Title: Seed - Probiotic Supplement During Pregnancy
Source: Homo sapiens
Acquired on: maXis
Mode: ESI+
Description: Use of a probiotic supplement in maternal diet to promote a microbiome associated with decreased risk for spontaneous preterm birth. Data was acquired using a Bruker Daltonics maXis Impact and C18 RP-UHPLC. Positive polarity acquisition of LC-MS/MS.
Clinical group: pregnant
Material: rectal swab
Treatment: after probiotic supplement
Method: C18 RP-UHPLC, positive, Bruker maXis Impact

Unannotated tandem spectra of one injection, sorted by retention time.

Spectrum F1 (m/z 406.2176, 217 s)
406.2155 100
404.2128 3
403.7106 5
251.0850 3
149.0567 3

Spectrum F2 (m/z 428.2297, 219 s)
428.2290 100
426.2238 2
425.7225 3
425.2189 5
403.2056 1
381.1918 1
321.1256 1
277.0965 1
262.1303 1
259.0838 1
251.0784 1
233.0683 2
231.0930 1
219.0988 1
207.0545 1
196.0835 1
193.0539 1
189.0432 1
177.1113 2
174.0746 1
133.0835 2
122.0630 1
89.0584 2

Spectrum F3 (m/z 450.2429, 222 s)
450.2418 100
448.2411 2
447.7379 4
447.2339 5
433.2203 2
391.1588 1
259.0610 1
233.0741 2
189.0453 2
181.0468 1
171.0663 1
133.0847 2
89.0574 2

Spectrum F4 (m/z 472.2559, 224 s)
472.2560 100
470.2568 1
469.7460 2
469.2461 4
455.2732 1
386.0372 1
309.0398 1
283.0240 3
281.0284 1
266.0177 1
265.1386 2
265.0130 7
263.1227 5
262.1138 1
261.1081 4
249.0409 1
238.9995 2
233.0758 7
230.0705 1
220.9895 2
212.9846 1
204.9665 1
194.9707 1
150.0613 1
149.0581 10
106.0360 1
105.0314 2
89.0573 2

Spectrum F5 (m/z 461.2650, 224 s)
286.0682 5
285.0648 12
273.0687 28
268.0563 10
267.0524 45
265.0188 5
255.0600 57
251.1225 7
249.0494 18
233.0761 24
229.0423 33
215.0222 9
212.0371 7
211.0336 37
197.0121 23
195.0100 6
178.9983 22
178.1160 5
177.1102 9
163.0256 9
160.9896 34
149.0575 22
145.0157 19
144.0766 6
133.0859 19
105.0319 100
100.9900 5
89.0577 14

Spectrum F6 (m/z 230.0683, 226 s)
215.0214 15
197.0103 36
178.9999 65
165.9933 8
163.0249 5
161.9924 7
160.9892 100
149.0579 21
147.9815 15
145.0157 9
116.9997 6
106.0349 5
105.0319 68
100.9889 5
77.0378 9

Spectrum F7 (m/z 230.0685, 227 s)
215.0212 18
197.0100 43
180.0069 4
179.0000 80
165.9924 11
163.0249 7
161.9947 7
160.9895 100
149.0578 32
147.9806 12
145.0153 13
116.9989 12
106.0352 6
105.0319 70
100.9885 6
77.0374 14

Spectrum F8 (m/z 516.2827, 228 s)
516.2823 100
513.7759 1
513.2704 2
307.1854 1
307.1548 1
307.1145 1
305.1322 1
267.0487 1
233.0754 2
221.1358 1
193.1582 1
175.1476 1
133.0853 1
89.0590 1

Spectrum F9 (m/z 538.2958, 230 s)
538.2952 100
535.7839 1
535.2858 2
337.1035 1
89.0587 1

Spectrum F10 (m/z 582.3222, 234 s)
582.3220 100
580.3301 1
579.8137 1
579.3094 1
333.0671 1
277.1042 2
265.1406 1
133.0854 1
89.0588 1

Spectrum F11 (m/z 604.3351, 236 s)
604.3353 100
601.3222 2
582.3023 1
277.1018 1
177.1094 1
133.0848 2
89.0573 1

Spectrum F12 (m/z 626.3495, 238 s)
626.3489 42
624.0331 30
623.0313 100
622.0247 5
541.0062 10
133.0841 6

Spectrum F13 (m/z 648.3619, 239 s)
648.3613 100
646.3639 1
645.3495 2
359.1243 1
338.1050 1
337.1033 5
177.1058 1
133.0853 1

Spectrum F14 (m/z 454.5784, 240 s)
452.9084 100
452.2681 23
452.2361 18
435.2762 22
434.2605 17
277.0949 35
267.1012 19
251.0769 22
238.1125 52
237.1068 46
233.0694 28
211.0618 25
174.0707 20
163.0701 20
160.9863 27

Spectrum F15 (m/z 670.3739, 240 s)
670.3756 100
667.8636 2
667.3608 3
391.1645 1
177.1119 1
166.0882 1
144.0730 1
133.0845 2
89.0602 2

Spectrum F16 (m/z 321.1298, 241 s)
321.1296 100
229.0763 2
199.0910 3
105.0294 2

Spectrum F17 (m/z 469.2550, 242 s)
469.2545 100
467.2560 43
466.2826 6
466.2477 7
309.1653 8
251.0801 11
233.0737 26
218.0945 6

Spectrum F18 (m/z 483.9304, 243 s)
483.9304 100
482.2564 25
481.9213 20
481.2844 8
481.1800 6
277.0930 6
233.0704 10
166.0882 6
133.0860 8

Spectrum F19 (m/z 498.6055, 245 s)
498.6042 100
496.9425 13
496.5966 13
437.2373 9
233.0736 6
177.1092 19
165.0866 7
133.0830 14
89.0589 7

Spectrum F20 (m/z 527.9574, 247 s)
527.9550 100
526.2889 10
525.9503 25
525.3034 9
199.0958 9
195.0431 7
168.1049 10
166.0892 9
144.0750 10
133.0843 30
124.0767 8
122.0629 7
102.0635 13
89.0570 22

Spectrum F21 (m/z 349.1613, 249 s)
349.1617 100
347.1830 4
333.2029 8
333.1591 2
261.1139 2
137.0937 3

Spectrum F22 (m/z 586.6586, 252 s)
586.6582 100
584.9829 7
365.1403 7
306.1014 5
305.0975 6
247.0951 4
221.1347 5
217.0794 9
177.1095 9
166.0880 10
146.0901 6
144.0755 10
133.0860 20
102.0622 4
89.0583 17

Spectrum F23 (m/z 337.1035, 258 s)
337.1041 14
335.1814 100

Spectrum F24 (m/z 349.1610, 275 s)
349.1602 100
347.1844 9
347.1434 5
331.1817 4
233.0777 22
181.0460 17
179.0043 4
160.9851 4
149.0572 16
138.0253 4
137.0220 18
125.0580 4
105.0318 5

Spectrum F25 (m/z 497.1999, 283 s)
497.1961 13
437.1767 12
377.1562 11
261.1074 18
260.0963 14
259.0931 100
235.1309 6
175.1100 5

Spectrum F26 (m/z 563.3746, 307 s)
563.3746 100
561.3408 15
561.2664 4
447.2760 4
383.2915 6
369.1866 4
337.1024 4
335.0874 5
323.1910 5
261.1039 4
125.0941 3

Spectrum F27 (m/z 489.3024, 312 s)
489.3042 100
487.3181 2
487.2628 4
429.2925 2
303.1561 2
261.1132 5
149.0943 3

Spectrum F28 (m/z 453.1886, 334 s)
453.1880 100
451.2688 10
337.1123 6
233.0792 3
195.0659 3
179.0447 5
161.0323 3
142.0224 3
109.0998 5

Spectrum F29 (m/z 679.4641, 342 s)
679.4649 100
677.4474 9
367.2075 5
367.1436 5
367.1166 4
366.2346 6
366.1378 11
365.2330 9
365.1362 85
364.1179 4
363.1196 14
362.2329 4
339.1116 7
338.1097 10
337.1039 41

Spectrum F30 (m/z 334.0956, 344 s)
267.0529 5
249.0434 5
215.0214 7
197.0110 18
179.0006 29
160.9899 41
150.0623 11
149.0584 100
106.0357 6
105.0323 76

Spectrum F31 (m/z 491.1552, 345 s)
476.1109 15
475.1074 52
389.0913 6
372.0840 5
371.0807 22
335.0986 10
334.0959 100
267.0531 9
249.0426 10
197.0116 7
179.0004 11
160.9899 16
150.0620 8
149.0586 82
106.0356 5
105.0322 55

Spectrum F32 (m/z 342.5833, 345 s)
283.0262 9
265.0143 14
238.9999 12
220.9884 16
212.9825 8
204.9679 8
194.9742 8
182.9730 8
176.9984 5
150.0606 5
149.0587 63
106.0359 7
105.0325 100
81.0318 4

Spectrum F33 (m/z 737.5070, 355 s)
737.5060 100
735.4880 1
735.3332 1
734.3230 2
674.2987 2
614.2816 1
494.2383 1
423.1909 1
337.1036 1
133.0856 1

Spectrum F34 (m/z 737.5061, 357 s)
737.5062 100
735.4854 7
735.3339 1
734.3483 2
674.3057 1
494.2415 1
429.1883 1
423.1689 1
348.1505 1
337.1081 3
227.1273 1
149.0621 1
133.0856 1

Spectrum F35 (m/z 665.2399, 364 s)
663.4334 30
352.1250 22
351.1211 100
338.1088 16
337.1057 80

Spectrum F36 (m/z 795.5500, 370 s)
795.5494 100
793.9672 1
793.4791 1
792.4660 1
337.1086 1
133.0846 1

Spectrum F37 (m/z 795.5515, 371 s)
795.5510 100
793.4413 1
792.9672 1
792.4791 1
764.9609 1
407.1866 2

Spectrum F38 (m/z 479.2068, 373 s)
479.2050 100
477.2821 5
365.1367 3
255.0518 3
197.0128 3
175.1496 3
165.1657 4
163.0738 5
109.1016 3
105.0358 3

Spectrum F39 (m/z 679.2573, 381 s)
366.1409 20
365.1375 100
339.1595 7
338.1093 6
337.2052 7
337.1064 27
335.2208 6
319.1968 6
163.0744 4
133.0855 5

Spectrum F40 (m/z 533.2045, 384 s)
521.1522 14
505.1466 6
504.1449 26
503.1416 86
400.1172 8
399.1147 33
382.1068 8
381.1035 41
363.1332 5
362.1296 46
301.1100 21
240.0905 5
197.0124 7
179.0018 12
164.0788 12
163.0752 100
160.9908 14
149.0593 6
106.0360 8
105.0327 91

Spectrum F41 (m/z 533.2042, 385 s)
521.1533 12
505.1479 7
504.1445 31
503.1408 98
400.1176 7
399.1135 37
382.1059 10
381.1030 40
363.1319 6
362.1288 51
301.1099 22
295.0865 4
277.0757 4
197.0120 8
179.0015 12
164.0780 12
163.0751 100
160.9910 18
106.0360 8
105.0327 92

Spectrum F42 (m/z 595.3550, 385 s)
595.3525 100
593.6795 17
593.3464 22
592.4141 2
539.2904 1
496.2612 1
495.2527 2
451.2372 3
417.3368 1
407.2044 2
291.2318 3
277.1014 1
247.2058 4
233.0713 2
177.1120 4
166.0899 2
165.0911 2
163.0748 5
147.0800 2
144.0763 2
134.0876 1
133.0844 9
122.0689 2
121.0646 6
105.0326 1
102.0655 2
89.0586 6
80.0541 1

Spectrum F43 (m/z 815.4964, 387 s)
815.4948 100
813.9929 1
813.4930 2
812.9879 3
812.4850 3
771.4638 1
749.9567 1
749.4591 1
365.1378 1
291.2325 1
247.2068 1
177.1116 1
163.0766 1
133.0855 4
124.0805 1
121.0646 1
102.0666 1
89.0590 1

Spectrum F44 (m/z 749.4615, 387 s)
749.4545 100
747.9512 1
747.4484 1
746.9484 3
746.4458 3
291.2330 2
247.2061 2
177.1117 2
165.0904 1
155.0973 1
147.0803 1
146.0935 1
133.0854 4
124.0803 1
121.0640 1
102.0669 1
89.0590 2

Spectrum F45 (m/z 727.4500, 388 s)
727.4406 100
725.4359 1
724.9346 2
724.4318 2
291.2332 2
247.2061 2
177.1121 2
165.0907 1
155.0992 1
146.0924 1
133.0855 4
124.0798 1
121.0640 1
102.0669 1
89.0591 2

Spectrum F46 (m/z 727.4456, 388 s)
727.4431 100
725.4399 1
724.9357 1
724.4332 1
291.2338 1
247.2062 1
177.1125 1
133.0857 2
121.0646 1
89.0589 1

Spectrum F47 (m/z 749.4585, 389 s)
749.4568 100
746.9483 1
746.4467 1
291.2342 1
247.2080 1
177.1125 1
133.0855 2
121.0645 1
89.0592 1

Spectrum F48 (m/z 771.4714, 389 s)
771.4705 100
769.4818 1
768.9585 1
768.5214 1
768.4626 1
727.9406 1
727.4440 1
713.4042 1
706.4354 1
705.9333 1
705.4282 2
595.3555 1
291.2324 1
247.2069 1
177.1126 1
133.0854 2
121.0636 1
89.0597 1

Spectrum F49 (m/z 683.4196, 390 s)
683.4179 100
681.4117 1
680.9124 1
680.4086 1
640.3633 1
291.2344 1
247.2084 1
177.1128 1
133.0858 2
121.0646 1
89.0593 1

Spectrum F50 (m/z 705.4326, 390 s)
705.4314 100
702.9243 1
702.4235 1
366.1444 2
365.1398 13
291.2347 1
247.2079 1
177.1131 1
133.0859 2
89.0596 1

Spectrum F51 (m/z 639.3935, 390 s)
639.3909 100
637.3859 1
636.8836 1
636.3823 2
596.3356 1
291.2347 1
247.2083 1
177.1128 1
165.0921 1
133.0862 2
124.0808 1
121.0646 1
102.0678 1
89.0595 1
